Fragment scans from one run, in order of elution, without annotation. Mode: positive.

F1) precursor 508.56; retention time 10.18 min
155.07,94;
184.90,79;
202.09,63;
210.11,68;
226.25,60;
226.95,68;
244.96,60;
256.30,72;
260.25,60;
282.89,60;
284.29,60;
320.52,82;
327.22,77;
342.17,92;
371.16,103;
374.22,65;
390.96,82;
433.24,80;
439.14,60;
440.14,79;
442.88,73;
460.31,70;
478.24,82;
492.55,75;
505.35,70;
506.56,73;
508.58,1000

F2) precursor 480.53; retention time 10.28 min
80.95,47;
110.34,55;
215.24,63;
226.95,47;
228.27,48;
243.94,56;
244.22,55;
254.28,112;
258.27,50;
270.32,44;
296.32,47;
343.21,47;
364.17,74;
400.39,60;
413.26,47;
414.28,48;
416.94,58;
427.74,70;
443.83,52;
444.79,52;
461.39,59;
473.82,48;
475.24,71;
480.39,59;
480.55,1000;
480.68,42

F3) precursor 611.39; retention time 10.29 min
104.30,101;
135.00,75;
140.96,89;
200.95,73;
226.95,220;
242.93,105;
277.98,77;
283.27,81;
283.34,79;
336.93,91;
361.87,101;
362.31,95;
362.93,79;
379.90,71;
383.23,75;
388.85,83;
402.84,75;
496.80,71;
539.84,71;
564.88,81;
569.39,81;
576.89,79;
582.40,113;
608.37,89;
608.95,93;
609.42,95;
611.31,81;
611.42,1000

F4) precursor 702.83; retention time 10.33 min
46.40,79;
84.13,53;
158.96,346;
200.95,59;
226.95,362;
236.85,55;
242.92,68;
294.94,104;
299.86,57;
352.80,55;
362.92,267;
364.93,96;
419.38,62;
430.91,1000;
431.91,100;
442.33,53;
474.32,87;
498.90,113;
498.99,59;
566.89,271;
567.92,60;
568.92,73;
588.72,55;
634.88,74;
669.48,55;
699.67,69;
699.95,57;
702.86,77

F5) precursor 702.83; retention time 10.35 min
82.76,84;
85.29,108;
113.92,78;
144.10,126;
158.96,81;
161.10,93;
194.11,84;
200.95,96;
205.77,91;
211.05,91;
226.95,863;
244.17,94;
253.89,83;
294.94,78;
332.50,99;
362.93,428;
363.18,83;
373.04,79;
406.26,81;
430.91,1000;
431.92,84;
492.33,86;
498.90,327;
499.91,88;
566.88,199;
698.98,83;
700.52,120;
700.75,81

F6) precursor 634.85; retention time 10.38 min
123.39,105;
140.54,106;
158.96,223;
226.95,836;
227.95,207;
244.96,84;
270.97,84;
294.94,117;
297.99,92;
301.15,105;
362.93,815;
405.87,96;
427.14,84;
430.91,1000;
431.92,112;
498.90,235;
517.26,85;
533.26,94;
559.56,82;
564.31,91;
566.89,110;
593.27,96;
594.28,99;
598.42,84;
598.90,91;
631.44,118;
633.14,87;
634.47,118

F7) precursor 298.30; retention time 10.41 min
165.44,58;
178.81,79;
184.89,129;
185.89,76;
192.87,71;
200.42,58;
202.91,78;
212.22,70;
255.19,70;
258.25,60;
296.15,41;
296.23,63;
298.23,65;
298.27,68;
298.31,1000

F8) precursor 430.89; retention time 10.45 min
158.97,107;
159.97,32;
226.95,1000;
227.95,101;
250.89,30;
294.94,45;
320.87,59;
362.93,55;
429.32,39;
431.29,49

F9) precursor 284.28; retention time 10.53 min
56.49,30;
64.65,29;
65.38,29;
82.14,29;
88.77,29;
98.10,34;
115.96,28;
122.10,36;
137.39,38;
141.12,35;
152.11,31;
164.78,31;
208.64,73;
215.89,31;
216.92,29;
217.12,31;
217.92,31;
218.99,29;
230.44,41;
236.88,30;
244.88,33;
261.90,51;
264.97,36;
266.29,43;
268.30,31;
282.16,34;
282.27,33;
284.29,1000

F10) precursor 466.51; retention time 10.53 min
162.99,46;
184.88,46;
200.20,39;
242.29,47;
243.28,32;
244.92,62;
254.28,69;
264.93,47;
265.97,53;
313.20,44;
334.06,55;
365.96,40;
371.85,43;
385.18,42;
399.20,39;
400.81,39;
405.13,44;
422.13,40;
460.21,40;
463.28,50;
464.50,41;
466.32,62;
466.38,32;
466.48,41;
466.53,1000

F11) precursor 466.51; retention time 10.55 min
86.91,24;
112.04,25;
158.97,27;
159.97,22;
166.10,33;
184.89,30;
205.00,27;
226.95,108;
246.97,30;
250.88,22;
254.76,26;
265.96,25;
318.27,23;
352.79,22;
355.79,22;
362.92,42;
363.93,26;
403.02,31;
417.04,27;
430.92,25;
431.28,28;
464.25,27;
464.34,26;
464.53,27;
466.13,25;
466.32,114;
466.53,1000;
466.82,76

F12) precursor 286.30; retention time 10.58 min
57.17,28;
98.96,24;
121.32,40;
128.22,31;
131.60,25;
141.96,27;
156.99,33;
171.22,30;
182.89,26;
183.44,30;
198.12,30;
213.19,27;
217.11,27;
240.91,24;
243.89,26;
251.20,26;
262.89,26;
266.30,55;
268.30,24;
271.13,27;
271.21,39;
280.84,27;
284.13,28;
284.21,29;
284.29,643;
286.11,30;
286.25,30;
286.31,1000

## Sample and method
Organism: Cyanobacteria
Mass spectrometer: maXis
Preparation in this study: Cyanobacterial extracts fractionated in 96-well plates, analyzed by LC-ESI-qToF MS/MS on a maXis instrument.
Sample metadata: method: LC-ESI-qToF MS/MS, maXis
Title: Cyanobacteria
